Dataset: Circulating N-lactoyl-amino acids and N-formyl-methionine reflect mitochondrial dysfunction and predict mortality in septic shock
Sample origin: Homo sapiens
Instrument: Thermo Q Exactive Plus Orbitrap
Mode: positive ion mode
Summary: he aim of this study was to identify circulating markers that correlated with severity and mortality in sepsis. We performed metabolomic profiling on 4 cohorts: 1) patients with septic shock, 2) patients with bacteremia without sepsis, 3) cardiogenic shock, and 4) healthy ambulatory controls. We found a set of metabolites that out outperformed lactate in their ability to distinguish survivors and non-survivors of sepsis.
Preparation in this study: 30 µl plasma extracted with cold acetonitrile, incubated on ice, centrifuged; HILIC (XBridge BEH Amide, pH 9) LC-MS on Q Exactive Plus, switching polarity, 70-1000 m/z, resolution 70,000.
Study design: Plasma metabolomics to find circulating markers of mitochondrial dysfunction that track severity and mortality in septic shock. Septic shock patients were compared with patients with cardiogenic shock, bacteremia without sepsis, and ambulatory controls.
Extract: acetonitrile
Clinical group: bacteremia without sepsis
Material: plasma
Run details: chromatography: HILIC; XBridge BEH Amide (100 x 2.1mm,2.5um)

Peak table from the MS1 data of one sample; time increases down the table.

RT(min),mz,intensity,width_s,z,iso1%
6.95,241.070,2.3e5,20,-,-
6.95,522.203,2.0e5,8,-,-
6.95,356.249,2.0e5,7,-,-
6.95,344.014,1.2e5,25,-,-
6.95,277.140,1.1e5,15,-,-
6.95,302.020,9.0e4,19,-,-
6.95,203.103,8.7e4,20,-,-
6.95,232.140,7.3e4,8,-,-
6.95,317.132,5.8e4,8,-,-
6.97,347.016,2.6e5,28,-,-
6.97,359.044,2.6e5,48,1,11
6.97,300.167,2.1e5,7,-,-
6.97,396.990,1.3e5,21,-,-
6.97,527.159,1.2e5,15,-,-
6.97,131.053,1.1e5,39,-,-
6.97,451.005,8.6e4,27,-,-
6.97,283.160,6.4e4,8,-,-
6.97,325.113,5.7e4,5,-,-
6.97,223.045,4.4e4,22,-,-
6.99,370.999,5.6e4,53,-,-
6.99,239.139,5.5e4,6,-,-
6.99,271.090,4.5e4,21,-,-
6.99,478.993,4.2e4,18,-,-
7.01,177.087,6.1e5,34,-,-
7.01,367.991,2.2e5,40,-,-
7.01,318.130,1.6e5,27,-,-
7.01,332.193,1.2e5,6,-,-
7.01,176.103,1.1e5,27,-,-
7.01,381.026,8.8e4,43,-,-
7.01,390.982,8.4e4,19,-,-
7.01,707.742,6.9e4,7,1,61
7.01,171.076,6.4e4,42,-,-
7.01,263.056,5.8e4,65,-,-
7.01,156.070,5.3e4,11,-,-
7.01,717.724,4.7e4,7,-,-
7.01,334.137,4.5e4,17,-,-
7.01,148.595,4.3e4,5,-,-
7.01,435.029,4.3e4,14,-,-
7.01,204.098,4.3e4,16,-,-
7.03,100.112,2.2e5,79,1,11
7.03,257.074,1.5e5,24,-,-
7.03,211.069,9.6e4,9,-,-
7.03,472.986,8.5e4,30,-,-
7.03,247.140,8.4e4,6,-,-
7.03,198.037,8.1e4,19,-,-
7.03,171.096,7.7e4,40,-,-
7.03,132.085,7.3e4,5,-,-
7.03,219.134,6.2e4,11,-,-
7.03,227.064,5.8e4,22,-,-
7.03,250.988,5.4e4,76,-,-
7.03,103.050,4.7e4,79,-,-
7.05,291.155,6.4e5,7,1,12
7.05,297.175,3.5e5,6,-,-
7.05,331.147,1.8e5,10,-,-
7.05,314.182,1.8e5,6,-,-
7.05,84.081,1.2e5,11,-,-
7.05,273.144,6.7e4,6,-,-
7.05,189.123,5.4e4,7,-,-
7.07,304.162,1.1e5,5,-,-
7.07,430.162,1.1e5,60,-,-
7.07,324.165,8.4e4,7,-,-
7.07,375.099,7.3e4,61,-,-
7.07,347.122,6.3e4,10,-,-
7.07,111.075,6.2e4,42,-,-
7.09,157.108,4.9e4,9,-,-
7.12,157.074,7.2e4,44,-,-
7.12,322.077,6.0e4,5,-,-
7.14,110.071,1.1e6,56,-,-
7.14,90.055,2.0e5,46,-,-
7.14,284.995,1.2e5,37,-,-
7.14,193.010,1.1e5,10,-,-
7.14,156.070,4.7e4,41,-,-
7.14,122.027,4.7e4,14,-,-
7.16,724.723,1.2e6,13,2,75
7.16,120.066,7.8e5,22,1,5
7.16,233.150,5.7e5,6,1,11
7.16,84.044,5.0e5,64,-,-
7.16,148.061,4.7e5,18,1,7
7.16,109.060,3.1e5,19,-,-
7.16,278.987,3.0e5,14,-,-
7.16,93.065,2.9e5,28,-,-
7.16,106.050,2.3e5,20,-,-
7.16,133.061,1.9e5,20,-,-
7.16,166.086,1.8e5,23,1,11
7.16,132.102,1.8e5,48,-,-
7.16,359.125,1.8e5,61,-,-
7.16,120.011,1.2e5,15,-,-
7.16,255.047,9.8e4,19,-,-
7.16,182.081,9.2e4,36,-,-
7.16,192.033,7.6e4,33,-,-
7.16,78.046,5.5e4,26,-,-
7.16,306.977,5.3e4,33,-,-
7.16,289.072,5.1e4,64,-,-
7.16,80.523,4.7e4,11,-,-
7.16,261.077,4.7e4,42,-,-
7.18,128.954,1.1e6,19,-,-
7.18,204.134,6.1e5,9,1,11
7.18,223.075,5.9e5,9,1,8
7.18,263.013,5.8e5,18,1,6
7.18,178.059,1.8e5,32,-,-
7.18,226.116,1.7e5,11,-,-
7.18,245.057,1.7e5,10,-,-
7.18,225.123,1.3e5,8,-,-
7.18,389.973,1.2e5,64,-,-
7.18,239.001,9.9e4,33,-,-
7.18,281.049,8.5e4,36,-,-
7.18,242.090,8.4e4,13,-,-
7.18,735.713,8.3e4,11,2,64
7.18,219.048,6.2e4,21,-,-
7.18,144.102,6.1e4,9,-,-
7.18,88.022,5.5e4,25,-,-
7.18,134.027,5.3e4,18,-,-
7.18,386.124,5.2e4,60,-,-
7.20,196.010,2.1e5,13,-,-
7.20,169.058,2.0e5,37,-,-
7.20,196.107,1.0e5,13,-,-
7.20,261.031,9.8e4,13,-,-
7.20,736.714,8.2e4,14,2,74
7.20,302.135,7.9e4,18,-,-
7.20,155.043,4.4e4,38,-,-
7.20,330.098,4.3e4,28,-,-
7.22,97.040,9.8e4,76,-,-
7.24,300.092,1.3e5,11,-,-
7.24,218.100,9.6e4,11,-,-
7.26,251.160,2.9e5,9,-,-
7.26,178.107,2.5e5,10,-,-
7.26,257.180,1.7e5,9,-,-
7.26,265.176,1.7e5,9,-,-
7.26,271.196,9.0e4,8,-,-
7.26,247.165,6.2e4,8,-,-
7.26,298.138,4.9e4,6,-,-
7.28,337.172,8.4e5,9,1,12
7.28,184.074,7.8e5,15,1,5
7.28,197.115,9.9e4,10,-,-
7.28,76.039,7.8e4,33,-,-
7.28,196.104,5.3e4,13,-,-
7.28,132.077,4.2e4,6,-,-
7.30,315.071,1.2e5,10,-,-
7.30,196.130,1.1e5,11,-,-
7.30,206.055,5.9e4,17,-,-
7.33,232.141,6.2e4,9,-,-
7.37,304.162,7.9e5,8,1,10
7.37,142.939,8.6e4,63,-,-
7.37,185.033,6.0e4,50,-,-
7.37,259.140,5.7e4,8,-,-
7.39,288.167,1.9e5,8,1,12
7.39,164.921,1.0e5,59,-,-
7.39,272.172,7.9e4,9,-,-
7.39,184.920,5.6e4,52,-,-
7.39,279.155,5.1e4,17,-,-
7.39,250.892,4.9e4,52,-,-
7.46,142.948,7.5e5,20,-,-
7.46,276.156,2.2e5,10,1,12
7.46,262.140,1.1e5,12,-,-
7.50,309.166,1.2e5,10,-,-
7.52,689.211,9.1e4,8,1,26
7.52,457.022,7.0e4,54,-,-
7.52,684.256,5.7e4,6,-,-
7.54,375.224,9.1e4,6,-,-
7.54,172.108,5.8e4,9,-,-
7.56,114.091,5.1e5,110,-,-
7.56,144.928,4.1e5,56,-,-
7.56,234.918,1.0e5,53,-,-
7.56,188.116,9.9e4,5,-,-
7.56,244.166,6.4e4,14,-,-
7.56,202.886,5.9e4,46,-,-
7.56,78.956,5.1e4,58,-,-
7.58,164.930,6.6e5,35,-,-
7.58,399.145,4.5e5,17,1,15
7.58,204.148,3.5e5,10,-,-
7.58,180.904,1.9e5,48,-,-
7.58,186.912,1.8e5,50,-,-
7.58,168.946,1.3e5,55,-,-
7.58,158.129,1.3e5,10,-,-
7.58,284.889,9.1e4,43,-,-
7.58,226.905,6.9e4,50,-,-
7.58,236.998,5.0e4,52,-,-
7.58,225.132,4.9e4,9,-,-
7.58,160.902,4.8e4,55,-,-
7.58,71.060,4.8e4,13,-,-
7.67,357.123,5.2e5,14,1,14
7.67,242.642,6.3e4,8,-,-
7.74,128.954,1.2e6,19,-,-
7.76,300.892,6.6e4,29,-,-
7.76,313.121,5.8e4,9,2,38
7.80,142.948,9.9e5,31,-,-
7.80,188.140,6.3e5,10,1,8
7.80,262.907,2.0e5,43,-,-
7.80,242.908,8.0e4,41,-,-
7.80,279.686,7.2e4,17,-,-
7.80,214.032,6.6e4,64,-,-
7.80,361.020,6.0e4,53,-,-
7.80,317.219,4.2e4,8,-,-
7.82,340.884,5.0e4,38,-,-
7.87,174.124,2.2e5,13,-,-
7.89,233.161,7.2e4,10,-,-
7.89,278.881,5.3e4,41,-,-
7.89,306.659,5.1e4,6,-,-
7.89,221.150,4.7e4,6,-,-
7.89,232.166,4.5e4,8,-,-
